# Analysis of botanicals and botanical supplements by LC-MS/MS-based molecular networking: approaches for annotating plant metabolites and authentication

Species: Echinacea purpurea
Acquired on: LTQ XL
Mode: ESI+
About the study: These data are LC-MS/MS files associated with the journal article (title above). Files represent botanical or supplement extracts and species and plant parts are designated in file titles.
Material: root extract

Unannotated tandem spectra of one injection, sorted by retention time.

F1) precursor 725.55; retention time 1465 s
403.23 132
445.45 145
458.37 106
481.41 157
482.37 124
534.61 148
548.55 270
558.40 150
559.40 133
583.33 110
584.54 208
597.47 300
598.57 999
610.52 142
621.46 151
624.54 126
652.53 120
661.45 148

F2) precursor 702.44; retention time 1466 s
307.23 319
309.04 244
321.21 223
331.33 303
357.35 233
373.24 236
375.16 302
401.36 308
413.38 238
441.20 223
514.27 228
556.43 235
563.57 247
573.31 249
601.47 288
629.56 999
632.38 295
646.45 415

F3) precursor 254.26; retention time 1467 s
73.96 349
78.76 207
92.88 188
94.84 453
95.85 360
96.92 386
97.88 265
107.09 306
109.00 236
142.04 194
156.01 369
163.07 533
170.05 632
180.09 350
181.14 758
184.05 599
197.10 554
198.14 999

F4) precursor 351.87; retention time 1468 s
230.81 68
245.13 78
257.74 84
264.63 135
269.30 76
278.51 125
280.17 135
287.27 84
293.10 130
294.31 94
307.27 87
308.30 336
315.09 999
315.73 272
317.00 68
321.28 111
323.48 159
333.21 96

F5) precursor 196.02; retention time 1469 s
80.98 392
82.93 241
94.95 999
96.89 390
108.75 496
112.06 152
118.90 169
122.94 167
126.02 204
128.01 196
132.87 136
136.98 567
140.02 135
151.08 469
161.06 508
178.02 240
179.10 398
196.12 171

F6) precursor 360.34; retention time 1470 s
114.98 15
116.94 45
119.00 608
135.98 26
240.28 999
242.24 269
268.31 76

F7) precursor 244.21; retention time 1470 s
90.89 194
116.94 520
128.10 190
128.89 117
130.04 88
130.96 237
132.00 70
143.09 400
144.98 999
152.98 86
169.89 64
171.00 406
174.17 205
179.71 102
188.03 625
215.63 105
216.42 130
225.91 194

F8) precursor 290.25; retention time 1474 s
90.92 195
92.94 396
94.87 300
106.94 422
118.98 269
120.94 962
132.88 264
134.96 999
146.93 280
156.09 676
160.98 456
175.03 541
177.05 987
180.10 519
181.04 473
185.17 166
202.98 477
208.14 729

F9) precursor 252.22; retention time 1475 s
78.81 270
80.84 235
82.87 181
90.88 153
92.93 148
94.92 794
96.90 327
104.94 220
106.89 184
108.85 226
118.97 254
136.98 196
154.07 172
161.04 298
168.18 138
179.03 675
196.05 999
252.23 189

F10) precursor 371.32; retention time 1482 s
177.02 28
179.76 85
211.37 27
259.22 68
268.52 39
271.20 39
283.17 31
314.98 20
322.29 22
327.33 23
329.12 36
334.88 30
348.17 41
350.36 23
353.69 148
355.07 999
362.97 31
371.30 716

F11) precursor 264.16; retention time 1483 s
88.03 145
92.95 105
94.95 410
106.93 122
108.96 182
116.93 84
118.89 66
121.02 98
130.90 92
132.91 133
134.95 241
148.99 351
151.09 149
156.00 73
158.93 325
177.05 999
191.01 295
194.08 215

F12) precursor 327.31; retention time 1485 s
131.07 146
132.95 857
134.95 179
177.01 432
221.01 262
228.02 325
228.90 161
233.07 354
235.16 230
256.84 197
271.02 227
283.19 200
286.23 399
301.08 384
309.15 999
312.21 322
319.83 541
327.17 793

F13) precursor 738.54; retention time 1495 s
367.39 163
458.46 259
495.48 159
521.45 169
531.62 119
533.53 126
543.35 176
557.46 414
559.32 140
561.45 173
569.39 164
571.54 542
597.47 999
609.49 170
611.53 648
623.50 218
637.64 147
738.74 585

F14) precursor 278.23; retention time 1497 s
81.01 163
94.83 341
106.99 163
108.91 340
121.09 287
130.95 198
135.02 379
137.01 178
145.09 163
149.04 161
152.04 206
163.14 248
167.10 999
179.09 197
187.07 305
191.18 206
205.09 739
236.09 239

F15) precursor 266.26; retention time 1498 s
87.87 999
95.01 217
96.82 96
104.93 86
119.03 195
120.92 155
133.04 181
137.05 184
156.01 84
161.01 919
170.12 226
179.03 165
184.15 199
196.17 102
198.22 150
210.17 143
224.16 162
245.26 81

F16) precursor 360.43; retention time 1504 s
116.90 42
119.01 501
135.95 71
234.61 16
237.97 18
240.32 999
242.35 258
268.34 254
288.31 43
301.27 23
316.17 24
317.02 38
318.10 16
322.83 33
324.16 39
333.30 45
351.51 30
360.38 66

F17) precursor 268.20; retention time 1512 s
87.91 705
94.85 353
95.94 467
97.04 290
99.00 160
106.82 198
108.94 172
136.95 151
137.99 203
161.89 266
163.13 359
170.12 276
180.31 200
181.17 173
184.09 214
197.10 586
198.17 999
212.26 139

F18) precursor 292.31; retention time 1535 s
94.93 171
106.99 81
108.95 184
118.92 62
121.00 131
122.96 98
131.07 144
134.88 227
148.93 85
160.87 58
163.04 74
165.95 159
177.03 68
180.97 999
182.05 103
187.09 120
205.06 131
222.16 199

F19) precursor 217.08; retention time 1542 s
67.02 19
107.14 19
128.88 40
129.88 32
130.94 42
147.17 34
160.96 101
161.78 74
171.22 58
173.14 55
175.00 130
175.98 30
187.94 19
189.06 84
217.15 999

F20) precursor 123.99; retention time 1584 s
54.82 16
81.84 33
82.92 999
84.12 37
96.00 45
97.07 30
107.12 108
124.03 906

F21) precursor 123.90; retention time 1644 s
67.12 25
79.76 13
80.94 24
82.11 170
82.87 796
83.87 13
96.12 77
97.02 26
123.94 999

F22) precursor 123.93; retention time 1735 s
79.81 19
82.17 196
82.90 999
83.69 14
95.78 39
96.93 28
106.82 95
123.88 958

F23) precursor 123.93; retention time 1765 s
54.78 11
67.78 41
81.90 207
82.87 999
97.01 24
105.87 22
108.87 28
123.99 939

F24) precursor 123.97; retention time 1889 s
80.92 33
81.86 124
82.87 999
83.54 24
124.06 757

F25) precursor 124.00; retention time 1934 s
55.04 33
82.92 999
95.83 146
124.06 537

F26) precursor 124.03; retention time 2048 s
55.84 30
82.14 169
82.83 758
97.08 37
105.80 142
123.91 999

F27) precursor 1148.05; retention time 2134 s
1034.27 64
1035.96 88
1064.25 116
1079.27 226
1081.64 208
1109.05 66
1110.70 58
1113.41 162
1118.79 492
1119.55 164
1124.76 999
1127.82 175
1128.54 130
1130.40 288
1131.74 59
1132.74 133
1133.48 208
1147.89 108

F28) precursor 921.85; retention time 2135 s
675.98 134
800.83 126
855.68 146
875.92 150
878.51 132
882.14 420
892.73 665
896.28 125
899.90 519
900.81 120
901.84 321
902.47 283
904.41 606
906.57 999
907.32 565
909.56 304
910.58 142
911.99 280

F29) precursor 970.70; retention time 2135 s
912.23 192
923.50 163
926.39 362
930.76 215
935.93 263
937.91 187
940.87 875
941.65 429
946.71 253
947.86 232
950.46 449
951.31 353
952.14 294
953.08 436
954.91 385
955.73 999
956.39 244
958.42 401

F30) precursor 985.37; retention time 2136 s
780.61 186
790.55 280
910.03 224
926.22 588
927.12 244
937.57 221
938.29 174
940.94 331
945.73 305
946.45 175
955.31 999
956.09 368
961.59 512
965.23 234
967.83 526
969.99 776
970.91 686
973.63 406

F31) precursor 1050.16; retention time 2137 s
971.63 215
977.13 312
990.98 999
1002.63 210
1005.71 300
1006.59 420
1010.74 452
1011.55 241
1018.41 449
1019.78 364
1020.73 622
1026.11 920
1027.02 245
1030.47 751
1032.53 627
1034.92 840
1035.91 258
1037.88 441

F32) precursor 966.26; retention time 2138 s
780.53 477
782.47 999
790.58 319
792.58 321
895.95 53
907.52 143
918.06 75
919.45 57
922.10 60
926.79 107
935.65 57
936.54 279
937.21 170
942.91 72
946.39 85
950.81 59
951.58 120
953.89 84

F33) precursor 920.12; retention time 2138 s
831.45 116
861.40 610
872.10 121
873.09 198
875.96 150
880.54 268
881.73 98
884.84 161
889.78 348
890.57 605
895.84 105
896.69 424
899.99 416
900.77 243
904.38 228
905.43 999
907.98 194
910.90 121

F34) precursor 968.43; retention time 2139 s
782.59 430
784.57 368
794.66 188
899.73 289
909.85 353
924.56 330
928.91 999
938.76 687
940.71 202
943.70 173
944.54 739
947.91 357
948.59 966
952.58 564
953.20 811
953.85 679
956.25 223
956.93 293

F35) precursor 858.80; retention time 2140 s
654.85 181
722.59 748
732.72 307
764.61 265
790.58 999
800.51 199
812.34 239
829.09 682
829.90 227
835.23 343
835.91 276
838.81 426
841.38 404
843.87 928
844.70 224
847.18 468
849.24 293
858.54 232

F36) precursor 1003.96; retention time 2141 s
866.87 200
901.63 210
935.23 200
957.69 528
964.76 300
966.76 198
974.95 376
980.57 619
982.64 262
983.46 307
984.52 917
986.48 715
988.35 500
988.98 999
989.67 930
991.90 414
993.55 204
1003.57 709

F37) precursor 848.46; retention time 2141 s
720.81 202
772.75 157
789.87 180
793.10 128
802.24 135
814.00 356
816.36 193
818.95 175
823.05 194
825.30 798
828.54 362
829.26 353
830.79 475
831.58 260
833.42 999
834.29 219
836.55 895
838.32 310

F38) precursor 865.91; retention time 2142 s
764.66 196
774.43 191
797.43 280
802.36 183
806.48 206
811.20 243
813.45 157
830.82 178
836.63 534
840.77 458
842.90 999
844.69 326
846.58 168
848.51 749
850.94 875
851.66 496
853.69 473
860.05 169

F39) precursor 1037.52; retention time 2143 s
696.81 227
764.41 202
832.74 245
844.00 180
900.73 571
969.14 675
991.40 375
994.34 332
1003.34 227
1007.96 356
1014.22 999
1017.90 787
1018.65 419
1019.89 500
1023.68 420
1025.50 364
1027.31 285
1037.63 282

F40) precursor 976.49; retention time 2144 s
768.69 209
839.77 372
860.81 203
892.17 173
893.70 186
902.55 299
905.96 191
907.61 999
910.22 217
941.66 181
943.27 364
953.05 708
958.90 413
960.18 237
961.52 666
962.17 657
967.25 433
970.84 193

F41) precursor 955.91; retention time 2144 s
726.04 158
751.51 266
853.33 176
862.18 219
887.36 273
895.84 162
901.96 252
909.18 193
909.84 310
921.22 208
922.80 159
926.35 340
927.38 259
932.59 407
938.57 742
940.16 328
941.40 999
947.59 166

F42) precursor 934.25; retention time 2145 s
447.22 227
608.39 265
630.03 249
767.37 206
784.78 391
802.01 213
804.70 193
842.49 202
849.97 368
890.83 203
897.57 192
899.87 280
905.93 209
910.93 844
916.75 999
919.32 515
920.27 220
924.48 569

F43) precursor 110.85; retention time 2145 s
89.52 518
90.32 999
98.64 118
99.37 132

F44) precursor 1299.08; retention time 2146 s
563.81 91
698.58 62
847.43 107
867.11 355
905.80 58
1016.40 88
1110.28 167
1162.70 29
1198.84 76
1234.48 122
1251.64 175
1268.97 65
1275.95 97
1281.35 999
1284.07 237
1286.11 347
1298.82 95

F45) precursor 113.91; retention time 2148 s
72.80 56
93.20 999
96.01 27
101.10 16
102.28 161
113.90 248

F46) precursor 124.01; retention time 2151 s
68.00 13
82.85 653
96.32 135
100.77 14
102.94 279
103.92 13
105.79 118
114.48 23
123.99 999

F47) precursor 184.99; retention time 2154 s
110.96 10
120.91 113
130.93 15
138.95 157
139.91 44
140.99 999
143.23 128
143.87 897
148.99 27
157.02 12
164.10 13
166.94 91
185.11 37

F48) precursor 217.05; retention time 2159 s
90.95 102
108.82 99
118.86 145
120.87 46
123.05 61
128.99 45
132.89 49
146.86 265
154.84 75
161.03 198
171.02 122
173.06 154
174.86 320
175.81 729
176.42 53
190.40 73
199.02 179
217.04 999

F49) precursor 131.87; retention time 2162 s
86.14 28
88.18 30
89.85 18
90.90 145
92.14 36
103.68 195
110.87 99
113.86 999
131.84 546

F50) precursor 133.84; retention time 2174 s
78.87 136
88.63 84
90.43 568
91.48 274
92.77 342
104.94 730
107.11 42
113.90 68
115.83 496
118.85 245
133.81 999

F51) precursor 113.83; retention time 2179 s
54.50 34
70.82 29
71.80 24
72.81 43
79.09 13
85.73 11
94.89 126
95.98 32
98.83 15
104.53 184
113.91 999

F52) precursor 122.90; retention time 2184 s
56.92 47
78.91 34
80.86 945
81.68 17
92.66 28
94.96 426
95.76 95
104.81 54
113.86 999
122.97 212

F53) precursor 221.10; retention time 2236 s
72.85 999
94.94 26
121.14 47
132.87 58
136.91 41
150.94 24
153.01 37
162.93 20
164.97 98
174.98 87
179.11 142
187.17 26
192.93 95
203.16 149
204.97 976
206.06 380
206.83 70
220.96 109

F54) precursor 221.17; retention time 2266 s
72.89 999
108.94 41
121.05 32
132.93 47
136.83 31
150.99 33
161.13 62
163.01 30
165.08 79
175.10 91
177.21 31
179.10 38
193.15 162
203.14 127
205.00 817
206.16 221
207.02 34
221.18 56
